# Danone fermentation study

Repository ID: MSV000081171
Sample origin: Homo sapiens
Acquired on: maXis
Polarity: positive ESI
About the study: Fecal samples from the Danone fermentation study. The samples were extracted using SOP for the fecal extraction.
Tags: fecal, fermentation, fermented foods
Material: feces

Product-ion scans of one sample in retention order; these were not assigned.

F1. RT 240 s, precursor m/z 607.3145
- main peaks (above 20% of base peak): 180.1016 / 607.3136 / 387.2026 / 589.3019 / 301.1541 / 366.1373 / 464.2194 / 590.3116 / 365.1325 / 305.1438 / 351.1849 / 465.2250 / 287.1314 / 388.2091 / 466.2355 / 369.1972
- other peaks (below 20%): 299.1436 / 303.1695 / 269.1049 / 333.1826 / 261.1085 / 367.1361 / 273.1629 / 605.2962 / 315.0501 / 507.2352 / 133.0835 / 405.2063 / 346.1991 / 247.0858 / 262.1133 / 150.0915 / 289.1519 / 240.0553 / 370.1910 / 138.0944

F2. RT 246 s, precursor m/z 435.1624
- main peaks (above 20% of base peak): 435.1626
- other peaks (below 20%): 235.1325 / 377.1583 / 175.1127 / 433.2577 / 433.2193 / 133.0983

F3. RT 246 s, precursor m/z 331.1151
- main peaks (above 20% of base peak): 331.1158 / 149.0591
- other peaks (below 20%): 150.0617 / 95.0843 / 305.1295 / 107.0835 / 329.1560 / 83.0822 / 308.0266 / 214.0608 / 253.0108 / 141.1294 / 105.0321 / 314.2687 / 203.0827 / 189.1170 / 293.2125 / 318.1845 / 135.0845

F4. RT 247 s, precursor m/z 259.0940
- main peaks (above 20% of base peak): 259.0942
- other peaks (below 20%): 137.0544

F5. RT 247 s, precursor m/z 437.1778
- main peaks (above 20% of base peak): 435.1642 / 437.1797
- other peaks (below 20%): 435.2744 / 377.1581 / 175.1100 / 235.1292 / 383.2928 / 435.2283 / 365.2816 / 317.1394 / 378.1561 / 246.1408 / 435.1183 / 119.0848 / 180.1027 / 239.1806 / 142.0800 / 237.7470 / 401.3058 / 201.1286 / 179.0681 / 98.1021 / 347.2714 / 401.2850

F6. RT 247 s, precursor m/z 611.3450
- main peaks (above 20% of base peak): 293.1862 / 180.1018 / 168.1029 / 150.0910 / 611.3453 / 305.1493 / 275.1747 / 301.1540 / 305.1871 / 287.1404
- other peaks (below 20%): 306.1516 / 609.3278 / 294.1873 / 276.1727 / 233.1654 / 126.0916 / 181.1074 / 302.1569 / 245.1290 / 151.0956 / 608.3146 / 288.1419 / 169.1042 / 609.2703 / 339.2693 / 303.1731 / 591.3308 / 175.1064 / 323.1300 / 590.3812 / 245.1599 / 306.1845 / 120.0778 / 194.0812 / 375.0540 / 577.2750

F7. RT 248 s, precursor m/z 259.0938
- main peaks (above 20% of base peak): 259.0936
- other peaks (below 20%): 241.1786

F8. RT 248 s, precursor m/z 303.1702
- main peaks (above 20% of base peak): 303.1705 / 243.1490
- other peaks (below 20%): 215.1181 / 244.1518 / 230.1411 / 228.1247 / 166.0868 / 226.1230 / 285.1547 / 214.1097 / 148.0774 / 229.1319 / 227.1170 / 185.1094 / 231.1459 / 124.0753 / 215.1523 / 213.1099 / 301.1643 / 123.0430 / 172.0978 / 287.1424 / 212.0999 / 200.0920 / 202.1212 / 152.0685 / 186.1194 / 186.0764 / 120.0783 / 173.1018 / 174.0911 / 179.1294

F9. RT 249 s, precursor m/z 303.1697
- main peaks (above 20% of base peak): 303.1704 / 243.1490
- other peaks (below 20%): 215.1184 / 237.1791 / 230.1428 / 227.1181 / 229.1318 / 166.0829 / 273.1252 / 226.1248 / 174.0898 / 244.1518 / 287.1356 / 228.1242 / 148.0761 / 188.1125 / 235.1430 / 213.1011 / 199.0807 / 171.0945 / 217.0835 / 109.0998 / 122.0958 / 186.1213 / 124.0738 / 195.0883 / 184.1029 / 200.1367 / 187.1241 / 95.0837 / 219.1336 / 246.1288 / 187.1447 / 288.1428 / 225.1110 / 183.0978

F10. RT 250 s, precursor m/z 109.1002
- main peaks (above 20% of base peak): 109.1003
- other peaks (below 20%): 107.0834 / 96.0066 / 81.0654 / 99.9461

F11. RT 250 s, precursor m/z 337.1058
- main peaks (above 20% of base peak): 337.1046
- other peaks (below 20%): 335.2182 / 183.1008 / 335.1844 / 311.0642 / 258.1031 / 229.1039 / 311.2092 / 179.0084 / 313.0820 / 123.0733 / 283.0692 / 330.2753 / 287.1191 / 158.1261 / 283.0176 / 321.2627 / 259.0888 / 93.0703 / 91.0530 / 137.0948 / 168.0791 / 291.1304 / 135.0417 / 183.0426 / 276.0363 / 99.9818 / 180.0995 / 255.1734 / 317.2229 / 159.1209 / 201.1269 / 261.1332 / 133.0676 / 163.1106 / 288.1672

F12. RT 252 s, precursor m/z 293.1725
- main peaks (above 20% of base peak): 293.1730 / 123.0393 / 235.1295
- other peaks (below 20%): 168.0995 / 139.0370 / 151.0702 / 149.0920 / 277.1798 / 183.0963 / 95.0815 / 235.0914 / 270.1655 / 119.0860 / 267.0578 / 229.1358 / 107.0494 / 83.0841 / 155.0998 / 265.0643 / 121.0980 / 138.1272 / 180.0786 / 187.1083 / 143.0049 / 163.7970 / 247.0804 / 266.1227 / 164.9551 / 175.0561 / 233.0662 / 245.1241 / 250.2141 / 193.1275 / 201.1439 / 242.1542 / 249.0634

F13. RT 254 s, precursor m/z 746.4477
- main peaks (above 20% of base peak): 746.4482
- other peaks (below 20%): 621.3629 / 95.0839 / 259.1488 / 211.1424 / 496.2821 / 145.0976 / 466.2429 / 329.1885 / 487.2806 / 417.2324 / 423.8660 / 692.3624 / 79.0538 / 297.1284 / 247.0950 / 311.1681 / 634.7171 / 419.2504 / 743.4379 / 383.2295 / 573.7999 / 621.6726 / 168.1014 / 338.0180 / 405.1905 / 497.2849 / 622.3867 / 725.3787 / 143.0676 / 433.2114 / 479.2520 / 567.6141 / 572.2657 / 313.8681 / 385.1581

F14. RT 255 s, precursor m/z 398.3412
- main peaks (above 20% of base peak): 398.3413
- other peaks (below 20%): 397.2153 / 398.2453 / 397.3073

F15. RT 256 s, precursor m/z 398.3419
- main peaks (above 20% of base peak): 398.3419
- other peaks (below 20%): 397.2293

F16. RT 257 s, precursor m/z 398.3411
- main peaks (above 20% of base peak): 398.3416
- other peaks (below 20%): 396.3214 / 396.2139

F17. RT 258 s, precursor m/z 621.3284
- main peaks (above 20% of base peak): 589.2985 / 590.3037 / 464.2130 / 346.1868
- other peaks (below 20%): 299.1403 / 348.2063 / 465.2280 / 406.2137 / 301.1600 / 333.1806 / 421.2324 / 351.2043 / 347.1929 / 159.0783 / 393.2204 / 618.3623 / 497.2527 / 466.2312 / 618.2932 / 422.2398 / 283.0577 / 330.1754 / 592.3077 / 595.8703 / 203.0447 / 265.1171 / 337.1082 / 392.2010 / 540.0055 / 588.3091 / 258.0522 / 168.1001 / 367.1242 / 381.1198 / 209.1217 / 349.1934

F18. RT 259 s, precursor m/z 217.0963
- main peaks (above 20% of base peak): 217.0983
- other peaks (below 20%): 105.0298 / 195.0519 / 197.0120 / 204.0495 / 179.0040 / 197.0991 / 195.0778 / 160.9962 / 205.1031 / 93.0680 / 198.0693 / 161.0350 / 198.1826 / 143.0309 / 185.0813 / 117.0030 / 188.1406 / 211.0057 / 128.1063 / 154.9385 / 191.0586 / 99.0700 / 139.1015 / 188.1144 / 206.0764

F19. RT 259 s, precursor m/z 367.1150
- main peaks (above 20% of base peak): 365.1343 / 367.1155
- other peaks (below 20%): 365.1851 / 123.0439 / 185.0984 / 242.0948 / 351.1827 / 140.0697 / 190.9691 / 365.0787 / 97.0351 / 317.9947 / 189.0900 / 224.1517 / 289.1396 / 335.0042 / 248.0716 / 235.0139 / 105.0303 / 175.1119 / 233.0717 / 339.1281 / 135.0373 / 211.0558 / 215.0128 / 298.0803

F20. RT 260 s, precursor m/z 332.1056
- main peaks (above 20% of base peak): 332.1060 / 149.0593 / 140.0140 / 177.0269
- other peaks (below 20%): 105.0321 / 314.2660 / 295.2170 / 158.0254 / 276.0474 / 121.1024 / 178.0279 / 312.2221 / 165.1122 / 315.1947 / 125.0981 / 150.0651 / 141.0134 / 141.0905 / 174.1224 / 271.0820

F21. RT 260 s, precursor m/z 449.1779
- main peaks (above 20% of base peak): 449.1796
- other peaks (below 20%): 414.3002 / 447.2734 / 339.2614 / 149.0981 / 193.1211 / 432.3137 / 211.1502 / 415.3113 / 157.0979 / 261.1151 / 446.2501 / 309.0949 / 369.3321 / 447.2181 / 80.0504 / 400.1133 / 229.1417 / 431.3252 / 333.0887 / 171.0875 / 181.0639 / 221.1080 / 290.1494 / 332.6587 / 416.3315 / 411.2620 / 413.2194 / 175.1111 / 331.2136 / 145.0224 / 189.1164 / 399.8462 / 81.0702 / 123.0406 / 159.0780

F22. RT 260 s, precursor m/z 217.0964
- main peaks (above 20% of base peak): 215.0208 / 105.0308 / 189.0523 / 172.1193 / 190.9591 / 197.0093 / 206.0909 / 147.9971 / 155.9745 / 136.9262 / 186.0430 / 194.0884 / 169.0040 / 196.0594 / 154.9380 / 172.9527 / 212.0616 / 201.0383 / 148.9148 / 160.9862 / 163.0280 / 121.0277 / 192.0015 / 81.0689 / 106.0329 / 199.1438 / 209.0341 / 135.0822 / 215.1280

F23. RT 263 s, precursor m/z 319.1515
- main peaks (above 20% of base peak): 319.1539
- other peaks (below 20%): 149.0605 / 150.0591 / 253.1979 / 300.1978 / 235.0680 / 308.6847 / 271.1740 / 122.0402 / 183.1145 / 249.1482 / 269.0960 / 281.1457 / 213.0968 / 260.9555 / 302.1557 / 197.1089 / 252.1599 / 317.2699 / 177.1278 / 158.0943 / 161.1332 / 163.1091 / 239.1818 / 262.8491 / 199.7793 / 220.0849 / 256.2121 / 95.0855 / 153.1283 / 160.0773 / 247.0862 / 294.2350 / 105.0378 / 112.1169 / 121.0620

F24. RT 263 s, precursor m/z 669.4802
- main peaks (above 20% of base peak): 229.1176 / 183.1127
- other peaks (below 20%): 427.7424 / 337.1038 / 545.2332 / 625.3131 / 184.1128 / 269.1242 / 635.3473 / 669.4704 / 500.2468 / 385.2701 / 549.3082 / 135.1118 / 230.1199 / 377.2053 / 459.2104 / 546.2394 / 163.0752 / 175.1034 / 121.0996 / 304.1928 / 423.2263 / 571.2700 / 281.0878 / 395.1417 / 425.2114 / 611.3193 / 667.3826 / 159.1104 / 217.1876 / 252.1218 / 339.1857 / 361.2706 / 596.3299 / 160.1180

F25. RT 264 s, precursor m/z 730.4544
- main peaks (above 20% of base peak): 730.4547 / 480.2822 / 605.3770
- other peaks (below 20%): 81.0331 / 606.3738 / 410.1925 / 727.4296 / 177.1141 / 313.1918 / 311.1601 / 445.9108 / 381.2194 / 459.2570 / 83.0462 / 97.0686 / 169.1015 / 669.2691 / 175.1166 / 381.1941 / 392.2673 / 470.1092 / 481.2943 / 151.0694 / 711.4572 / 180.1023 / 184.1007 / 207.0701 / 723.3299 / 259.0398 / 483.2039 / 593.3483 / 672.3344 / 727.3489 / 261.1253 / 371.0515 / 595.3467

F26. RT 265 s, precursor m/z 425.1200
- main peaks (above 20% of base peak): 425.1216
- other peaks (below 20%): 163.0742 / 130.0634 / 105.0334 / 180.9888 / 131.0686 / 294.1844 / 423.1884 / 180.0940 / 119.0883 / 168.1052 / 237.1585 / 405.2766 / 326.1528 / 227.1620 / 271.1748 / 120.0834 / 423.3058 / 214.0023 / 307.1489 / 404.7025 / 149.0573 / 209.1366 / 349.2059 / 223.0899 / 335.1808 / 423.1497 / 157.0847 / 405.3471 / 422.9417 / 293.1809 / 410.0782 / 416.2491 / 113.1040 / 210.1130 / 279.1251

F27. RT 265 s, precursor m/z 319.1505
- main peaks (above 20% of base peak): 319.1527
- other peaks (below 20%): 150.0605 / 270.1005 / 301.1295 / 125.0388 / 219.0820 / 110.1089 / 316.1233 / 85.0645 / 159.0854 / 165.1289 / 235.1948 / 261.0520 / 299.1476 / 131.0467 / 145.0495 / 209.1579 / 317.2161 / 115.0674 / 80.9461 / 127.0782 / 251.0403 / 174.0527 / 184.0785 / 129.0501 / 299.2361 / 124.0716 / 215.0259 / 213.0267 / 213.1576 / 233.0744 / 317.1635 / 220.0892 / 298.1344 / 303.1993 / 317.2486

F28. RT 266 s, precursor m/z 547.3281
- main peaks (above 20% of base peak): 547.3278 / 422.2439 / 255.1489 / 423.2477
- other peaks (below 20%): 256.1514 / 545.3079 / 337.1036 / 257.1639 / 334.1884 / 348.2068 / 362.2245 / 420.2266 / 333.1852 / 226.1456 / 424.2461 / 211.1217 / 421.2295 / 363.2285 / 240.1225 / 319.1655

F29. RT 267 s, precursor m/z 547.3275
- main peaks (above 20% of base peak): 547.3278 / 422.2448 / 255.1498 / 423.2485
- other peaks (below 20%): 337.1049 / 545.3101 / 256.1511 / 362.2198 / 348.2061 / 420.2275 / 334.1943 / 421.2309 / 243.1510 / 424.2532

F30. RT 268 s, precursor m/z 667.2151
- main peaks (above 20% of base peak): 353.0984 / 337.1049
- other peaks (below 20%): 354.1050 / 338.1049 / 665.4252 / 355.1091 / 149.0616 / 665.3146 / 645.8317 / 180.1032 / 547.2916 / 84.0558 / 252.1262 / 143.1037 / 329.2540 / 428.6942 / 561.2585 / 221.1371 / 335.1868

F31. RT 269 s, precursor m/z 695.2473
- main peaks (above 20% of base peak): 353.1005 / 365.1335
- other peaks (below 20%): 391.2047 / 366.1399 / 381.1782 / 365.2440 / 353.0580 / 693.4175 / 526.1326 / 232.1494 / 363.1841 / 693.3517 / 297.1457 / 150.0905 / 129.0416 / 128.1165 / 97.0653 / 679.3301 / 242.0805 / 284.2606 / 367.2083 / 455.2326 / 260.1092 / 354.2250 / 677.4185 / 313.0909 / 361.2487 / 420.0177 / 656.4406 / 173.1342 / 219.1380 / 224.1058 / 269.1042 / 271.0956 / 305.1320 / 326.1581

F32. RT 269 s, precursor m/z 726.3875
- main peaks (above 20% of base peak): 726.3865
- other peaks (below 20%): 541.2805 / 344.1698 / 343.1676 / 602.3069 / 724.3689 / 601.3051 / 309.1274 / 150.0917 / 724.4074 / 416.1892 / 342.1606 / 398.1801 / 417.1889 / 542.2865 / 666.3654 / 483.2634 / 584.2964 / 599.2962 / 211.1206 / 414.1800 / 271.1567 / 345.1787 / 723.3950 / 266.1465 / 147.1173 / 595.3439 / 407.1991 / 475.2164 / 583.3022 / 587.2849 / 267.1176 / 295.1929 / 337.1080 / 596.3630 / 690.3578

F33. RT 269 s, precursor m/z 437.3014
- main peaks (above 20% of base peak): 435.2701 / 276.1941 / 204.1770
- other peaks (below 20%): 149.0600 / 267.2049 / 339.2278 / 119.0817 / 268.2147 / 304.1779 / 150.0897 / 435.1735 / 151.1181 / 400.2375 / 422.3038 / 125.0973 / 139.0564 / 222.1888 / 340.2416 / 214.0873 / 97.0999 / 203.7773 / 403.2247 / 435.3156 / 233.0855 / 285.1864 / 319.1832 / 365.6640 / 377.2730 / 399.1677 / 417.2129 / 127.1173 / 193.1062 / 194.1253 / 340.2944 / 239.1826 / 299.2106

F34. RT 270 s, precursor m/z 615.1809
- main peaks (above 20% of base peak): 615.1808 / 497.1500 / 556.1617 / 613.3046
- other peaks (below 20%): 612.3376 / 553.2546 / 337.1031 / 180.1042 / 282.1646 / 299.1272 / 227.1284 / 423.1183 / 259.1218 / 482.1442 / 347.0377 / 315.1883 / 558.1629 / 177.1124 / 215.0728 / 268.1644 / 612.3834 / 173.1393 / 557.1621 / 209.1200 / 263.0797 / 403.6768 / 435.2682 / 269.1606 / 594.4073 / 364.1227 / 519.3377 / 143.1073 / 257.1553 / 329.2155 / 594.3124 / 597.3112

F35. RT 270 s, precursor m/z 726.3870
- main peaks (above 20% of base peak): 726.3846
- other peaks (below 20%): 344.1759 / 601.3118 / 583.2875 / 343.1649 / 602.3105 / 395.1017 / 541.2812 / 599.2812 / 150.0930 / 543.2750 / 724.3508 / 724.3929 / 275.1729 / 396.1151 / 709.3809 / 708.3771 / 723.3883 / 427.2484 / 476.2127 / 395.2161 / 627.2830 / 420.2329 / 474.2137 / 552.4608 / 586.2789 / 207.1279 / 227.1443 / 285.1379 / 308.1864 / 323.1333 / 460.2631 / 147.1138 / 450.2414 / 303.1044 / 337.1049

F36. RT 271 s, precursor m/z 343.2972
- main peaks (above 20% of base peak): 163.0739 / 240.2317 / 105.0327
- other peaks (below 20%): 164.0791 / 241.2368 / 106.0348 / 135.0419 / 240.1862 / 123.0852 / 135.1176 / 126.1036 / 139.1181 / 325.2556 / 271.1663 / 222.9581 / 310.7035 / 165.0917 / 133.0979 / 245.0782

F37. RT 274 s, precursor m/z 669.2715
- main peaks (above 20% of base peak): 669.2728 / 337.1053 / 353.0989 / 609.2507
- other peaks (below 20%): 549.2284 / 227.1430 / 354.1070 / 338.1053 / 169.1008 / 429.1863 / 489.2151 / 339.1125 / 283.1580 / 430.1927 / 353.2215 / 228.1459 / 369.1685 / 143.0799 / 490.2087 / 157.1030 / 194.1239 / 666.4190 / 550.2419 / 610.2495 / 267.1360 / 667.3862 / 119.0855 / 329.1687 / 333.1987

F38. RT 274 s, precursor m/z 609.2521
- main peaks (above 20% of base peak): 609.2524 / 549.2325
- other peaks (below 20%): 227.1397 / 489.2090 / 550.2335 / 261.1125 / 369.1683 / 128.0610 / 143.0857 / 337.0998 / 369.0953 / 147.0835 / 125.0972 / 287.1638 / 262.1127 / 185.1322 / 429.1794 / 607.3449 / 155.0855 / 354.1002 / 606.3384 / 265.1423 / 173.1343 / 353.0967 / 107.0852 / 277.1807 / 129.0735 / 607.3842 / 193.1323 / 501.1183 / 370.1718 / 145.0993 / 369.1390 / 549.1376 / 399.1161 / 491.2216

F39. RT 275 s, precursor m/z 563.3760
- main peaks (above 20% of base peak): 563.3770
- other peaks (below 20%): 561.3402 / 180.1002 / 353.1013 / 561.2936 / 545.3134 / 261.1129 / 441.2213 / 373.1913 / 181.0484 / 305.1783 / 385.3149 / 231.1232 / 388.2622 / 245.0758 / 547.3693 / 420.2131 / 560.3265 / 301.1521 / 126.0933 / 177.1228 / 201.1271 / 336.1510 / 349.8135 / 545.3799 / 401.7390 / 194.1282 / 233.0585 / 438.2415 / 473.9124 / 518.4232 / 545.2198 / 184.1302 / 211.1006 / 227.1270 / 228.1429

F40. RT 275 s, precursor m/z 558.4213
- main peaks (above 20% of base peak): 117.0899 / 558.4214 / 541.3954 / 337.1015 / 125.0562
- other peaks (below 20%): 397.2310 / 171.1090 / 261.1068 / 229.1462 / 175.1345 / 543.3987 / 415.2314 / 556.2942 / 427.2135 / 227.1290 / 542.3907 / 190.1735 / 233.1757 / 320.2074 / 445.7469 / 483.3535 / 235.1064 / 349.2628 / 556.1799 / 540.7958 / 187.1479 / 201.0890 / 133.1019 / 509.2935 / 324.9837 / 338.1093 / 267.1207 / 277.1801 / 354.8818 / 405.3083 / 541.3008
